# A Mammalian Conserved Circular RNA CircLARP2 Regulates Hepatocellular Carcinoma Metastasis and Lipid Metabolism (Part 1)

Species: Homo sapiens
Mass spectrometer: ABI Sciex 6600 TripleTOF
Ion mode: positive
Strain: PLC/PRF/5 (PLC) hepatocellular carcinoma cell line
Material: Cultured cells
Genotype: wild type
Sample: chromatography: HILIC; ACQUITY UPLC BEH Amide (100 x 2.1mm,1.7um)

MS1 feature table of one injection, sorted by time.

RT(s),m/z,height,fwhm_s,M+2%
75,321.128,4.9e3,16,-
75,158.059,4.2e3,63,-
75,372.346,2.8e3,14,-
76,345.233,1.0e4,9,-
76,356.065,5.0e3,35,-
76,321.133,4.9e3,11,-
76,704.523,4.5e3,17,-
76,766.574,3.6e3,6,-
77,108.053,2.3e3,3,-
78,81.033,2.3e3,14,-
79,355.061,2.1e4,33,-
79,211.106,5.3e3,11,-
79,285.094,3.0e3,4,-
80,310.306,2.3e3,6,-
81,81.044,2.9e3,65,-
81,702.555,2.8e3,13,-
82,334.293,5.2e3,12,-
82,285.098,4.3e3,11,-
82,280.261,3.0e3,11,-
82,707.542,2.7e3,8,-
82,818.606,2.4e3,10,-
83,280.264,2.5e3,11,-
83,232.169,2.0e4,115,-
83,372.228,3.1e3,13,-
83,283.281,2.3e3,15,-
85,349.182,6.6e3,18,-
85,365.154,4.5e3,23,-
85,126.064,2.3e3,12,-
86,147.075,6.8e3,13,-
86,393.206,2.6e3,10,-
86,203.102,1.5e4,12,-
86,789.612,3.8e3,41,-
88,406.350,3.6e3,9,-
88,513.531,2.8e3,9,-
89,150.054,1.9e4,19,-
89,168.065,8.9e3,16,-
91,485.500,4.5e3,10,-
93,306.262,6.7e3,21,-
93,393.208,3.6e3,12,-
93,300.198,3.0e3,11,-
93,272.294,2.3e3,13,-
93,205.085,5.0e3,66,-
93,816.585,3.1e3,33,-
94,250.093,1.8e4,15,-
96,242.281,3.4e3,7,-
96,409.182,3.3e3,15,-
99,791.573,3.8e3,29,-
99,819.603,3.5e3,28,-
99,119.034,2.3e3,15,-
99,161.091,1.2e4,15,-
99,163.041,4.2e3,16,-
99,292.272,3.0e3,13,-
99,359.132,2.5e3,15,-
99,125.070,2.3e3,46,-
100,244.262,6.4e3,7,-
100,301.092,3.3e3,8,-
100,297.175,2.9e3,14,-
100,437.233,2.3e3,12,-
101,61.039,1.4e4,10,-
101,790.570,6.6e3,30,-
101,260.222,2.3e3,7,-
101,108.054,2.9e3,53,-
101,453.206,2.8e3,10,-
102,415.252,1.0e4,15,-
102,388.391,2.9e3,7,-
102,135.062,2.5e3,21,-
102,172.085,2.5e3,21,-
103,746.595,1.1e4,27,-
103,171.083,9.5e3,25,-
103,832.579,4.8e3,27,-
103,145.075,4.0e3,48,-
103,84.044,3.9e3,17,-
103,360.360,2.6e3,6,-
105,173.070,4.4e3,59,-
105,339.343,4.7e3,17,-
105,833.583,2.7e3,28,-
106,134.059,1.8e4,26,-
106,218.091,5.4e3,64,-
106,330.247,3.3e3,7,-
106,368.423,3.1e3,4,-
107,330.243,3.3e3,21,-
108,746.586,1.3e4,4,-
108,267.144,7.6e3,19,-
108,246.205,6.5e3,14,-
108,148.038,5.1e3,72,-
108,74.060,3.7e3,13,-
108,792.585,1.1e4,24,-
109,304.298,4.1e3,7,-
109,348.309,2.9e3,7,-
110,426.355,2.5e3,83,-
110,312.361,1.2e4,6,-
110,750.538,2.8e3,41,-
111,280.262,8.2e3,9,-
111,124.086,6.2e3,54,-
112,268.264,3.4e3,4,-
112,796.611,3.0e3,27,-
113,749.526,3.1e3,20,-
113,298.274,3.0e3,7,-
113,806.565,1.2e4,23,-
113,285.332,7.6e3,8,-
